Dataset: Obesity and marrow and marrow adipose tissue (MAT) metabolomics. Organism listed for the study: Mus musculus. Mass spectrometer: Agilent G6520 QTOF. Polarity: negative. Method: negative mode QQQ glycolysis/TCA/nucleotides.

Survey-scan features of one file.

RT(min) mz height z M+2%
17.93 553.063 4.4e2 - -
17.95 527.040 1.0e3 - -
17.95 638.999 9.3e2 - -
17.95 512.985 6.5e2 - -
17.95 267.015 6.0e2 - -
17.95 190.971 3.7e2 - -
17.97 256.236 1.1e3 - -
17.97 484.990 1.1e3 - -
17.97 639.008 7.4e2 - -
17.97 223.002 7.0e2 - -
17.97 330.903 6.7e2 - -
17.97 119.033 6.4e2 - -
17.97 500.940 5.8e2 - -
17.97 801.063 4.8e2 - -
17.97 526.941 4.3e2 - -
17.98 271.028 1.0e3 - -
17.98 348.903 9.9e2 - -
17.98 831.080 9.4e2 - -
17.98 515.275 5.1e2 - -
17.98 584.952 4.0e2 - -
17.98 160.961 3.9e2 - -
17.98 471.944 3.7e2 - -
18.00 318.981 1.1e3 - -
18.00 506.944 6.0e2 - -
18.00 617.021 5.7e2 - -
18.00 556.063 5.0e2 - -
18.00 254.911 3.9e2 - -
18.00 421.970 3.7e2 - -
18.00 451.980 3.6e2 - -
18.02 587.036 1.0e3 - -
18.02 699.023 9.6e2 - -
18.02 369.012 9.1e2 - -
18.02 861.086 8.2e2 - -
18.02 312.979 8.0e2 - -
18.02 591.019 4.5e2 - -
18.02 343.993 4.1e2 - -
18.03 373.999 1.0e3 - -
18.03 572.050 6.9e2 - -
18.03 522.962 5.2e2 - -
18.05 312.902 5.2e2 - -
18.05 103.005 4.7e2 - -
18.05 678.097 3.6e2 - -
18.07 330.897 7.7e2 - -
18.08 415.977 3.9e2 - -
18.10 365.930 9.4e2 - -
18.12 426.895 1.0e3 - -
18.12 163.024 4.0e2 - -
18.13 485.272 7.1e2 - -
18.13 474.944 5.8e2 - -
18.13 335.064 4.9e2 - -
18.13 347.919 4.7e2 - -
18.13 259.923 4.3e2 - -
18.13 447.271 4.2e2 - -
18.13 398.863 3.8e2 - -
18.15 88.988 4.9e2 - -
18.15 187.099 3.9e2 - -
18.15 579.333 3.6e2 - -
18.17 474.841 5.5e2 - -
18.17 477.263 4.2e2 - -
18.17 173.077 3.8e2 - -
18.18 257.930 7.0e2 - -
18.18 513.298 6.8e2 - -
18.18 504.295 6.6e2 - -
18.18 194.909 5.9e2 - -
18.18 330.917 5.0e2 - -
18.18 446.234 4.4e2 - -
18.18 663.336 4.3e2 - -
18.18 527.279 4.1e2 - -
18.18 369.045 4.0e2 - -
18.20 293.892 6.9e2 - -
18.20 534.811 5.4e2 - -
18.20 418.225 5.0e2 - -
18.21 268.902 7.5e2 - -
18.21 530.325 5.8e2 - -
18.21 395.872 4.1e2 - -
18.23 257.925 6.3e2 - -
18.23 199.805 5.6e2 - -
18.23 531.306 5.0e2 - -
18.23 560.068 4.8e2 - -
18.25 444.241 8.6e2 - -
18.25 119.035 6.2e2 - -
18.25 529.290 5.9e2 - -
18.25 464.268 3.9e2 - -
18.26 174.954 9.0e2 - -
18.26 311.906 8.6e2 - -
18.26 136.938 7.9e2 - -
18.26 164.835 7.0e2 - -
18.26 352.857 6.8e2 - -
18.26 505.276 6.7e2 - -
18.26 530.318 6.0e2 - -
18.26 490.287 5.4e2 - -
18.26 339.036 5.4e2 - -
18.26 209.935 5.2e2 - -
18.26 473.274 4.7e2 - -
18.26 532.315 4.4e2 - -
18.28 462.270 9.4e2 - -
18.28 449.288 6.7e2 - -
18.28 412.826 6.2e2 - -
18.28 335.902 5.4e2 - -
18.28 314.905 5.4e2 - -
18.28 313.054 4.9e2 - -
18.28 499.277 4.0e2 - -
18.30 346.876 9.6e2 - -
18.30 580.049 8.9e2 - -
18.30 430.836 4.0e2 - -
18.30 472.250 3.5e2 - -
18.30 637.346 3.3e2 - -
18.31 517.282 5.5e2 - -
18.33 407.279 1.0e3 - -
18.33 272.882 5.4e2 - -
18.33 491.268 4.5e2 - -
18.35 337.902 6.3e2 - -
18.35 259.924 3.9e2 - -
18.38 194.906 9.6e2 - -
18.38 279.234 6.2e2 - -
18.38 671.333 4.0e2 - -
18.40 439.049 7.7e2 - -
18.40 483.994 6.6e2 - -
18.40 449.038 5.3e2 - -
18.40 481.997 5.2e2 - -
18.40 421.983 3.5e2 - -
18.40 176.046 3.1e2 - -
18.41 419.990 9.1e2 - -
18.41 731.081 8.6e2 - -
18.41 701.106 7.7e2 - -
18.41 775.068 7.1e2 - -
18.41 528.008 6.8e2 - -
18.41 707.137 6.0e2 - -
18.41 581.984 5.7e2 - -
18.41 461.975 5.5e2 - -
18.41 1062.163 5.5e2 - -
18.41 773.056 5.3e2 - -
18.41 419.035 4.7e2 - -
18.41 557.078 4.4e2 - -
18.41 445.984 3.7e2 - -
18.41 253.217 3.3e2 - -
18.43 753.086 8.7e2 - -
18.43 432.020 7.4e2 - -
18.43 696.119 6.9e2 - -
18.43 657.972 5.8e2 - -
18.43 508.999 4.5e2 - -
18.43 569.962 3.7e2 - -
18.45 134.047 8.6e2 - -
18.45 540.111 7.6e2 - -
18.45 730.119 6.3e2 - -
18.45 138.982 5.3e2 - -
18.45 463.971 4.6e2 - -
18.45 587.979 4.4e2 - -
18.46 664.119 8.3e2 - -
18.46 372.049 8.1e2 - -
18.46 314.962 5.8e2 - -
18.46 546.312 4.7e2 - -
18.46 628.066 3.5e2 - -
18.48 115.004 8.9e2 - -
18.48 481.990 5.9e2 - -
18.50 59.014 9.6e2 - -
18.53 560.070 5.7e2 - -
18.53 447.269 4.1e2 - -
18.55 156.942 3.0e2 - -
18.56 284.268 1.1e3 - -
18.56 637.337 4.2e2 - -
18.58 272.883 4.9e2 - -
18.58 260.921 3.8e2 - -
18.58 532.314 3.3e2 - -
18.60 504.287 6.3e2 - -
18.60 272.887 5.8e2 - -
18.60 397.863 4.7e2 - -
18.60 419.217 3.4e2 - -
18.60 665.343 3.0e2 - -
18.61 112.937 4.8e2 - -
18.61 485.265 4.7e2 - -
18.63 444.245 9.3e2 - -
18.63 474.845 6.6e2 - -
18.63 499.284 5.6e2 - -
18.63 371.868 5.5e2 - -
18.63 472.253 3.7e2 - -
18.63 350.864 3.6e2 - -
18.65 119.034 7.0e2 - -
18.65 412.829 6.1e2 - -
18.65 517.281 5.8e2 - -
18.65 486.256 5.3e2 - -
18.66 407.277 8.1e2 - -
18.66 270.900 5.2e2 - -
18.66 372.872 4.9e2 - -
18.68 580.047 9.5e2 - -
18.68 470.259 7.4e2 - -
18.68 472.247 5.5e2 - -
18.68 502.264 4.4e2 - -
18.68 527.279 2.9e2 - -
18.71 293.891 8.2e2 - -
18.71 115.003 7.3e2 - -
18.71 490.280 6.8e2 - -
18.73 540.054 3.9e2 - -
18.76 256.238 7.0e2 - -
18.76 515.279 6.0e2 - -
18.76 402.995 5.5e2 - -
18.78 199.805 1.0e3 - -
18.78 352.861 1.0e3 - -
18.78 474.844 8.4e2 - -
18.78 444.871 4.7e2 - -
18.80 462.270 9.9e2 - -
18.80 529.294 7.8e2 - -
18.80 337.898 7.3e2 - -
18.80 473.270 7.2e2 - -
18.80 330.922 6.4e2 - -
18.81 365.890 9.0e2 - -
18.81 174.958 7.2e2 - -
18.81 517.287 6.9e2 - -
18.81 270.899 6.5e2 - -
18.81 134.895 6.3e2 - -
18.81 485.271 4.6e2 - -
18.81 345.092 3.4e2 - -
18.83 339.036 7.4e2 - -
18.83 372.868 6.7e2 - -
18.83 347.068 5.3e2 - -
18.83 274.051 5.1e2 - -
18.83 313.907 4.6e2 - -
18.83 697.351 3.8e2 - -
18.83 490.806 3.5e2 - -
18.84 501.268 9.7e2 - -
18.84 470.261 8.4e2 - -
18.84 290.910 7.8e2 - -
18.84 486.259 6.2e2 - -
18.84 421.220 4.8e2 - -
18.84 155.947 4.1e2 - -
18.86 515.286 8.7e2 - -
18.86 290.906 6.9e2 - -
18.86 440.873 6.0e2 - -
18.86 338.899 5.8e2 - -
18.86 176.047 4.0e2 - -
18.86 663.347 3.9e2 - -
18.88 580.049 9.9e2 - -
18.88 502.275 5.2e2 - -
18.88 474.259 4.0e2 - -
18.88 235.925 2.9e2 - -
18.89 449.290 6.5e2 - -
18.89 329.095 3.2e2 - -
18.91 327.018 6.7e2 - -
18.93 404.017 1.0e3 - -
18.93 430.839 4.5e2 - -
18.94 330.927 5.6e2 - -
18.94 418.228 5.4e2 - -
18.94 96.969 4.7e2 - -
18.94 197.958 4.7e2 - -
18.94 456.835 4.6e2 - -
18.96 402.997 5.5e2 - -
18.98 259.923 6.2e2 - -
18.98 115.003 5.9e2 - -
18.98 499.282 5.3e2 - -
18.98 727.359 3.8e2 - -
18.98 121.028 3.1e2 - -
18.99 534.810 6.9e2 - -
18.99 490.280 6.7e2 - -
18.99 276.931 4.6e2 - -
19.01 289.911 8.1e2 - -
19.01 460.228 4.5e2 - -
19.01 681.345 2.9e2 - -
19.03 337.899 8.3e2 - -
19.03 532.320 4.7e2 - -
19.03 458.222 3.4e2 - -
19.04 348.875 1.0e3 - -
19.04 270.904 6.9e2 - -
19.04 339.035 5.7e2 - -
19.04 531.307 4.6e2 - -
19.04 637.339 3.8e2 - -
19.04 401.202 3.6e2 - -
19.04 518.848 3.2e2 - -
19.06 462.275 1.0e3 - -
19.06 635.358 7.2e2 - -
19.06 517.286 6.3e2 - -
19.06 446.239 5.7e2 - -
19.06 390.253 4.3e2 - -
19.06 464.271 4.3e2 - -
19.08 352.859 9.1e2 1 -
19.08 545.295 3.8e2 - -
19.08 332.916 3.5e2 - -
19.08 673.346 3.4e2 - -
19.09 444.242 9.8e2 - -
19.09 249.111 9.4e2 - -
19.09 490.289 6.3e2 - -
19.09 290.910 6.0e2 - -
19.09 136.936 5.8e2 - -
19.09 345.094 5.2e2 - -
19.09 485.265 4.9e2 - -
19.09 253.021 4.7e2 - -
19.09 253.216 3.9e2 - -
19.11 289.907 9.0e2 - -
19.11 209.934 7.8e2 - -
19.11 442.870 6.6e2 - -
19.11 517.278 5.7e2 - -
19.11 227.203 3.2e2 - -
19.11 475.277 3.1e2 - -
19.13 164.835 1.1e3 - -
19.13 311.905 1.0e3 - -
19.13 256.236 9.7e2 - -
19.13 504.298 7.6e2 - -
19.13 395.870 6.4e2 - -
19.13 460.237 4.3e2 - -
19.14 491.268 5.2e2 - -
19.14 367.887 5.1e2 - -
19.14 579.328 4.6e2 - -
19.14 176.044 4.5e2 - -
19.16 412.826 7.5e2 - -
19.16 270.900 6.5e2 - -
19.16 477.266 5.7e2 - -
19.16 456.831 4.6e2 - -
19.16 558.311 2.9e2 - -
19.18 335.904 8.5e2 - -
19.18 314.906 6.3e2 - -
19.18 540.057 5.4e2 - -
19.18 557.077 2.9e2 - -
19.21 257.928 8.0e2 - -
19.21 96.971 5.3e2 - -
19.21 671.328 4.4e2 - -
19.21 697.351 3.1e2 - -
19.23 430.837 5.0e2 - -
19.24 293.891 1.1e3 - -
19.24 155.947 4.5e2 - -
19.26 338.895 8.8e2 - -
19.26 330.922 8.6e2 - -
19.26 505.279 8.6e2 - -
19.26 281.248 8.0e2 - -
19.26 442.865 7.0e2 - -
19.26 289.908 5.7e2 - -
19.26 313.900 5.0e2 - -
19.28 294.890 8.9e2 - -
19.28 397.866 6.6e2 - -
19.28 419.214 5.6e2 - -
19.28 499.280 4.4e2 - -
19.28 506.294 4.1e2 - -
19.28 516.288 3.2e2 - -
19.28 214.915 2.9e2 - -
19.29 412.821 5.3e2 - -
19.29 477.268 3.9e2 - -
19.31 311.906 8.7e2 - -
19.31 176.047 5.1e2 - -
19.31 421.222 4.3e2 - -
19.31 235.921 4.1e2 - -
19.31 291.028 3.9e2 - -
19.33 274.882 3.4e2 - -
19.34 198.952 7.0e2 - -
19.36 432.827 6.5e2 - -
19.36 485.271 5.6e2 - -
19.38 372.862 9.6e2 - -
19.38 252.924 9.3e2 - -
19.39 423.014 5.5e2 - -
19.41 435.985 5.8e2 - -
19.41 350.861 4.8e2 - -
19.43 577.974 7.5e2 - -
19.43 763.064 5.8e2 - -
19.43 313.905 4.3e2 - -
19.43 769.079 4.2e2 - -
19.44 1088.171 1.0e3 - -
19.46 544.005 1.0e3 1 -
19.46 655.952 8.2e2 - -
19.46 384.969 6.6e2 - -
19.46 446.241 4.1e2 - -
19.46 767.067 3.7e2 - -
19.46 592.072 3.6e2 - -
19.46 483.012 3.5e2 - -
19.46 556.111 3.3e2 - -
19.48 785.079 1.0e3 - -
19.48 150.042 6.5e2 - -
19.48 603.972 5.5e2 - -
19.48 279.236 5.1e2 - -
19.48 465.027 4.8e2 - -
19.48 499.990 4.0e2 - -
19.48 388.049 3.7e2 - -
19.49 400.009 6.1e2 - -
19.49 525.988 4.2e2 - -
19.51 134.895 1.0e3 - -
19.51 443.993 4.2e2 - -
19.52 540.053 9.1e2 - -
19.52 477.267 4.0e2 - -
19.52 499.283 3.5e2 - -
19.54 155.947 4.1e2 - -
19.54 130.087 3.6e2 - -
19.54 486.262 3.4e2 - -
19.56 293.895 7.5e2 - -
19.56 850.185 4.9e2 - -
19.56 464.271 3.7e2 - -
19.57 472.248 4.6e2 - -
19.57 408.279 3.0e2 - -
19.59 346.875 7.9e2 - -
19.59 491.268 5.0e2 - -
19.59 516.284 3.6e2 - -
19.61 198.955 9.3e2 - -
19.62 440.870 4.7e2 - -
19.62 502.271 4.5e2 - -
19.62 367.889 3.4e2 - -
19.62 274.050 3.2e2 - -
19.62 416.268 3.0e2 - -
19.64 784.150 7.7e2 - -
19.64 270.902 7.4e2 - -
19.64 176.044 4.1e2 - -
19.64 96.969 3.6e2 - -
19.66 249.114 8.9e2 - -
19.66 309.104 6.1e2 - -
19.66 485.266 5.3e2 - -
19.66 486.254 5.0e2 - -
